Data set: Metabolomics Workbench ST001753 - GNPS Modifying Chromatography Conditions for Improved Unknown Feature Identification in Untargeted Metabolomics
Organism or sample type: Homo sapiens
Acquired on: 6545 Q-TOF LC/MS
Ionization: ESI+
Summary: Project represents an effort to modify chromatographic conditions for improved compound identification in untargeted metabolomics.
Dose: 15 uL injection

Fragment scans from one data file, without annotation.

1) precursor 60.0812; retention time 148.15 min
mzs: [42.034, 43.019, 44.050, 45.058, 60.081]
intensities: [50, 76, 1000, 423, 162]

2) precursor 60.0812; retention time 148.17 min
mzs: [43.018, 44.050, 45.057, 60.081]
intensities: [94, 1000, 210, 183]

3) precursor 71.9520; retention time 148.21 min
mzs: [42.034, 44.050, 44.174, 55.934, 55.956, 56.050, 57.056, 70.066, 71.953]
intensities: [614, 1000, 51, 56, 168, 244, 126, 83, 420]

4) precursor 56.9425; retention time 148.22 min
mzs: [40.026, 41.039, 56.942]
intensities: [58, 75, 1000]

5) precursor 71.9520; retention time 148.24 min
mzs: [42.034, 44.049, 44.121, 44.234, 53.940, 55.933, 55.957, 57.057, 71.952]
intensities: [96, 427, 19, 38, 20, 68, 196, 207, 1000]

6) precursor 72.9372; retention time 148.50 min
mzs: [41.039, 43.018, 45.034, 55.934, 57.057, 72.936]
intensities: [129, 151, 134, 830, 39, 1000]

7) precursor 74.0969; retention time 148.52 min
mzs: [44.050, 45.057, 46.065, 74.096]
intensities: [367, 66, 1000, 272]

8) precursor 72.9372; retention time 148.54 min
mzs: [43.017, 44.050, 45.034, 55.017, 55.054, 55.934, 71.068, 72.937]
intensities: [63, 209, 79, 71, 77, 668, 43, 1000]

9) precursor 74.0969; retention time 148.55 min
mzs: [44.050, 46.066, 74.097]
intensities: [303, 1000, 212]

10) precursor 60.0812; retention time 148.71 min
mzs: [44.050, 45.058, 60.081]
intensities: [1000, 200, 140]

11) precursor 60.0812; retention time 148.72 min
mzs: [43.018, 44.050, 45.058, 60.080]
intensities: [41, 1000, 286, 100]

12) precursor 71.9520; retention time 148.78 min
mzs: [40.215, 42.034, 44.050, 55.933, 55.957, 56.050, 57.058, 71.951]
intensities: [58, 213, 729, 32, 91, 88, 166, 1000]

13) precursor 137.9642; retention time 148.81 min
mzs: [52.946, 81.937, 88.012, 92.966, 120.034, 121.087, 121.131]
intensities: [255, 729, 208, 42, 195, 1000, 43]

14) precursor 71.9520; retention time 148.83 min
mzs: [42.034, 44.050, 55.935, 56.012, 56.049, 57.056, 71.952]
intensities: [287, 1000, 124, 85, 64, 123, 633]

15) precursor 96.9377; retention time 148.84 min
mzs: [41.037, 51.940, 52.018, 53.938, 54.034, 54.047, 54.936, 55.946, 67.053, 69.042, 69.069, 77.038]
intensities: [281, 763, 210, 750, 504, 380, 149, 1000, 471, 234, 521, 153]

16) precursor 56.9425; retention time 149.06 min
mzs: [55.935, 55.962, 56.049, 56.139, 56.197, 56.941, 56.965]
intensities: [1000, 12, 128, 10, 14, 306, 61]

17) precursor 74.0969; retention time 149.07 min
mzs: [44.050, 45.058, 46.065, 74.097]
intensities: [293, 59, 1000, 202]

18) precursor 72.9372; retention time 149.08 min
mzs: [41.038, 42.035, 43.019, 44.050, 45.033, 55.934, 57.056, 70.065, 72.937]
intensities: [126, 120, 150, 376, 163, 683, 84, 99, 1000]

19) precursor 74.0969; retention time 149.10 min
mzs: [44.050, 46.065, 74.097]
intensities: [309, 1000, 210]

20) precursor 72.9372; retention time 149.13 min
mzs: [44.049, 45.034, 45.055, 46.066, 55.935, 72.937]
intensities: [43, 303, 72, 44, 1000, 1000]

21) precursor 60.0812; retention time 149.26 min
mzs: [44.050, 45.058, 60.081]
intensities: [1000, 302, 169]

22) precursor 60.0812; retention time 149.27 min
mzs: [44.050, 45.058, 60.081]
intensities: [1000, 279, 217]

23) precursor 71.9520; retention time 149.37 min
mzs: [41.039, 42.033, 43.054, 44.050, 55.935, 55.957, 56.050, 57.058, 70.064, 70.141, 71.952]
intensities: [307, 618, 314, 578, 359, 799, 1000, 302, 142, 50, 964]

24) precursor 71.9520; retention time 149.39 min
mzs: [40.096, 40.175, 42.033, 44.050, 44.077, 55.933, 56.049, 57.056, 71.952]
intensities: [15, 18, 321, 280, 16, 17, 71, 72, 1000]

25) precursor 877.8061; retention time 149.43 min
mzs: [46.066, 577.517, 578.522, 579.530, 603.534, 604.538, 605.534, 877.802]
intensities: [54, 599, 1000, 93, 252, 479, 54, 299]

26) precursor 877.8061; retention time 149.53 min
mzs: [577.518, 578.521, 579.519, 603.532, 604.537, 877.802]
intensities: [479, 1000, 63, 252, 501, 334]

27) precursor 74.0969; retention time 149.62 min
mzs: [44.050, 45.057, 46.065, 74.097]
intensities: [420, 47, 1000, 206]

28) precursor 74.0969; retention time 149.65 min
mzs: [44.050, 45.058, 46.065, 74.096]
intensities: [285, 80, 1000, 182]

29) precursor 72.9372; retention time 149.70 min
mzs: [42.034, 43.018, 43.036, 45.034, 45.053, 55.935, 72.937]
intensities: [103, 217, 63, 314, 89, 1000, 827]

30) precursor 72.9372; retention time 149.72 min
mzs: [41.039, 42.035, 43.054, 45.034, 55.935, 56.049, 72.937]
intensities: [52, 49, 43, 161, 881, 92, 1000]

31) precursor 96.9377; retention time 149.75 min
mzs: [41.039, 43.019, 54.937, 55.017, 55.053, 55.946, 56.049, 56.965, 68.982, 69.046, 69.934, 71.012, 77.037]
intensities: [317, 865, 675, 81, 134, 766, 1000, 280, 658, 212, 134, 123, 515]

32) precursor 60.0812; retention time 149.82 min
mzs: [44.050, 45.058, 60.081]
intensities: [1000, 387, 234]

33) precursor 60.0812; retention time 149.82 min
mzs: [42.035, 43.017, 44.050, 45.058, 60.081]
intensities: [77, 55, 1000, 314, 109]

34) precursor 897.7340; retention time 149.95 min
mzs: [46.065, 580.302, 586.932, 589.764, 599.490, 746.656, 866.498, 897.734]
intensities: [7, 9, 12, 25, 6, 15, 6, 1000]

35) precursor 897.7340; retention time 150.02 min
mzs: [250.304, 577.532, 646.725, 690.469, 757.606, 816.955, 857.030, 897.732]
intensities: [6, 5, 9, 6, 18, 7, 5, 1000]

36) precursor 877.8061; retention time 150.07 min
mzs: [577.519, 578.521, 579.525, 603.533, 604.537, 605.541, 877.803]
intensities: [485, 1000, 72, 240, 581, 62, 366]

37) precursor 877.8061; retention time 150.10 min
mzs: [577.518, 578.522, 579.525, 603.534, 604.537, 605.539, 877.803]
intensities: [502, 1000, 90, 226, 542, 51, 345]

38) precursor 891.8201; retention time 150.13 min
mzs: [263.231, 406.323, 414.909, 451.376, 576.504, 577.510, 578.516, 591.492, 593.502, 601.510, 604.545, 617.517, 619.541, 666.518, 694.816, 783.955, 875.038, 891.817]
intensities: [31, 22, 34, 17, 26, 38, 32, 29, 48, 58, 25, 17, 17, 60, 36, 33, 17, 1000]

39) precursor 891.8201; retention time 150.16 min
mzs: [46.987, 64.977, 230.250, 266.257, 287.129, 328.052, 505.026, 575.499, 577.500, 595.268, 603.833, 604.527, 618.505, 770.440, 789.994, 810.998, 831.871, 891.818]
intensities: [34, 41, 65, 24, 11, 36, 17, 15, 24, 15, 13, 48, 22, 10, 59, 23, 21, 1000]

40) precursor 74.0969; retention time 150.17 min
mzs: [44.050, 46.065, 74.097]
intensities: [239, 1000, 168]

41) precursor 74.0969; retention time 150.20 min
mzs: [44.050, 45.057, 46.065, 74.096]
intensities: [290, 44, 1000, 121]

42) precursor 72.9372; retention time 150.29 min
mzs: [44.049, 45.034, 45.053, 55.054, 55.935, 72.937]
intensities: [84, 175, 150, 48, 1000, 979]

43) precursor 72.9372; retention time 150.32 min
mzs: [41.037, 42.034, 43.018, 45.016, 45.034, 46.066, 55.934, 72.937]
intensities: [28, 99, 153, 87, 210, 86, 562, 1000]

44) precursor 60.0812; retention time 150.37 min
mzs: [44.050, 45.058, 60.081]
intensities: [1000, 259, 206]

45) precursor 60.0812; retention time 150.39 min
mzs: [43.018, 44.050, 45.058, 60.081]
intensities: [43, 1000, 457, 187]

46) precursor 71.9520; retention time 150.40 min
mzs: [41.039, 42.034, 44.050, 45.052, 55.055, 56.049, 57.058, 71.952]
intensities: [72, 214, 482, 36, 61, 216, 50, 1000]

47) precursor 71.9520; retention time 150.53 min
mzs: [42.034, 44.050, 55.935, 55.957, 56.049, 57.058, 71.952]
intensities: [285, 605, 105, 148, 184, 93, 1000]

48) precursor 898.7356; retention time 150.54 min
mzs: [46.065, 151.146, 245.099, 321.233, 567.377, 617.491, 671.753, 808.327, 849.120, 898.734]
intensities: [10, 10, 10, 8, 8, 6, 10, 11, 9, 1000]

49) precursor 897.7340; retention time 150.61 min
mzs: [229.077, 267.155, 349.179, 559.081, 615.485, 714.555, 866.914, 897.729]
intensities: [8, 5, 5, 7, 6, 10, 6, 1000]

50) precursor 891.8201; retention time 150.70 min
mzs: [46.065, 105.055, 226.097, 228.146, 228.164, 270.062, 371.174, 556.102, 561.783, 578.814, 603.530, 604.527, 799.954, 804.978, 808.824, 808.989, 875.051, 891.817]
intensities: [29, 15, 50, 28, 10, 24, 14, 9, 16, 18, 28, 54, 13, 28, 14, 21, 18, 1000]

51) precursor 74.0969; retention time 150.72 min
mzs: [44.050, 45.058, 46.065, 74.096]
intensities: [398, 83, 1000, 187]

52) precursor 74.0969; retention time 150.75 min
mzs: [44.050, 46.065, 74.096]
intensities: [314, 1000, 169]

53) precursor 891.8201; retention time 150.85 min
mzs: [46.066, 230.246, 429.370, 577.524, 578.522, 586.168, 586.884, 603.547, 604.543, 619.703, 632.552, 715.184, 716.830, 746.596, 779.095, 796.211, 843.099, 891.819]
intensities: [66, 17, 41, 56, 40, 15, 13, 15, 27, 13, 42, 15, 18, 14, 14, 15, 13, 1000]

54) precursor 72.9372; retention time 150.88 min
mzs: [41.039, 43.019, 44.013, 44.049, 45.034, 55.935, 72.937]
intensities: [45, 151, 140, 130, 361, 847, 1000]

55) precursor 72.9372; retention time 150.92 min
mzs: [43.018, 44.014, 44.050, 45.034, 55.935, 72.937]
intensities: [68, 93, 104, 134, 749, 1000]

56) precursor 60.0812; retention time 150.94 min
mzs: [43.018, 44.050, 45.058, 60.081]
intensities: [159, 1000, 505, 158]

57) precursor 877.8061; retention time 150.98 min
mzs: [577.518, 578.522, 579.525, 603.533, 604.537, 605.541, 877.803]
intensities: [456, 1000, 65, 205, 524, 44, 331]

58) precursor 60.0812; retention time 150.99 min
mzs: [44.050, 45.058, 60.081]
intensities: [1000, 230, 85]

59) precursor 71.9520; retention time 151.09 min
mzs: [42.034, 44.050, 55.934, 55.957, 56.049, 57.055, 71.951]
intensities: [219, 714, 130, 53, 79, 40, 1000]

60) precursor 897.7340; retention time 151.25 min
mzs: [46.064, 81.071, 82.946, 97.098, 514.536, 576.499, 577.501, 615.489, 816.505, 824.616, 830.567, 865.603, 888.850, 897.731]
intensities: [8, 18, 17, 6, 7, 12, 7, 8, 13, 10, 10, 7, 11, 1000]
